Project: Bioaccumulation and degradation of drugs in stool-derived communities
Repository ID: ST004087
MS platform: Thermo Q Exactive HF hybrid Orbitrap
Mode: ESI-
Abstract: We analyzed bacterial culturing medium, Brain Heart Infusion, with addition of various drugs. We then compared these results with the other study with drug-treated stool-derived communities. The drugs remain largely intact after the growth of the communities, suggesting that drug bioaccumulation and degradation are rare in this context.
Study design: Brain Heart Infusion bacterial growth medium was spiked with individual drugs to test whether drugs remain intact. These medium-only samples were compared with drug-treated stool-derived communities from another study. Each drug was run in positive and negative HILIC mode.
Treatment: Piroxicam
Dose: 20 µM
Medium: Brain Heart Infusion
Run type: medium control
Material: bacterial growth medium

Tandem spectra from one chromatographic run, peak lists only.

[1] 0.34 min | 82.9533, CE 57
66.958 12
82.953 100

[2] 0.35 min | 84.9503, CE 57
68.955 13
84.950 100

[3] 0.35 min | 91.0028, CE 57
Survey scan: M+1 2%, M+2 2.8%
79.764 94
82.948 100
85.813 99
86.586 96
89.449 99

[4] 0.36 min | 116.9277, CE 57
73.029 4
99.925 75
100.925 4
116.928 100

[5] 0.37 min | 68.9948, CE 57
68.995 100

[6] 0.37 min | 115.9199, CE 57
77.937 8
99.925 88
115.920 100

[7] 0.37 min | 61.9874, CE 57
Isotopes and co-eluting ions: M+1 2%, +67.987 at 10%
52.971 2
61.987 100

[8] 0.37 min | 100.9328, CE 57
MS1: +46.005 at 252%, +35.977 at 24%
79.891 42
100.933 100

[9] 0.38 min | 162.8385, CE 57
66.910 14
67.961 14
73.975 15
92.995 18
118.992 29
161.197 15
162.839 100

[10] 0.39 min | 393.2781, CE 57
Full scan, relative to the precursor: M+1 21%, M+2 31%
78.723 86
116.497 86
127.370 82
129.480 82
168.038 94
176.119 100
261.023 94

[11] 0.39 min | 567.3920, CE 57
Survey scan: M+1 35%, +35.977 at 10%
73.016 73
80.072 79
155.181 100
557.531 95

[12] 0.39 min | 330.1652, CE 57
66.034 4
93.045 65
119.049 27
131.037 75
144.045 13
146.033 2
146.060 100
147.043 6
162.067 15
164.018 3
168.996 15
192.012 6
210.023 26
266.094 91

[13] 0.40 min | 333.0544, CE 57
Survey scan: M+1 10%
93.045 58
94.048 26
119.049 11
120.053 14
131.037 40
132.040 38
146.060 45
147.064 65
162.067 10
212.018 12
213.022 18
267.097 100
269.102 15
333.057 32

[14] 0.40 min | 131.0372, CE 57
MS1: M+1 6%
56.676 69
60.381 64
114.019 100

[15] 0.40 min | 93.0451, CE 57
73.924 100
91.348 87

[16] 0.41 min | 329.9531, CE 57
93.045 83
119.049 28
131.037 57
146.060 100
162.066 15
210.022 20
266.093 63

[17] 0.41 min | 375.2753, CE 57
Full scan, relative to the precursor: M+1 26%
55.007 96
138.997 100
232.148 87
295.751 91

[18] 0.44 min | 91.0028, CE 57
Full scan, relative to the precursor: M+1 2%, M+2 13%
53.826 81
67.297 91
69.031 96
74.695 100

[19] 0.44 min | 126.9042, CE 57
63.961 7
79.956 100
80.964 54
126.904 81

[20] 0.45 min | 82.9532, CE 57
66.958 13
82.953 100

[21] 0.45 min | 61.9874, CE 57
61.987 100

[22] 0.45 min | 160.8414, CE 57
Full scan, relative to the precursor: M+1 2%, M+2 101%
79.956 5
81.953 2
116.928 3
155.097 2
160.841 100

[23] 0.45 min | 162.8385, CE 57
92.995 3
118.992 3
125.860 2
162.838 100

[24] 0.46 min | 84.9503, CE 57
68.955 13
84.950 100

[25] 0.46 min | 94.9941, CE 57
76.969 14
84.013 11
94.994 100

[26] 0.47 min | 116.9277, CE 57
56.060 3
73.028 7
99.925 70
116.928 100

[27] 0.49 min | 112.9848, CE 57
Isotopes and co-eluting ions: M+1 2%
68.995 100
112.985 4

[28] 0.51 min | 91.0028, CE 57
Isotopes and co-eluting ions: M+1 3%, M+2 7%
56.799 100
84.010 95

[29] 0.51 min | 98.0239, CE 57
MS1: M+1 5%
61.400 15
98.024 100

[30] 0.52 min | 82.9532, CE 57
66.958 13
82.953 100
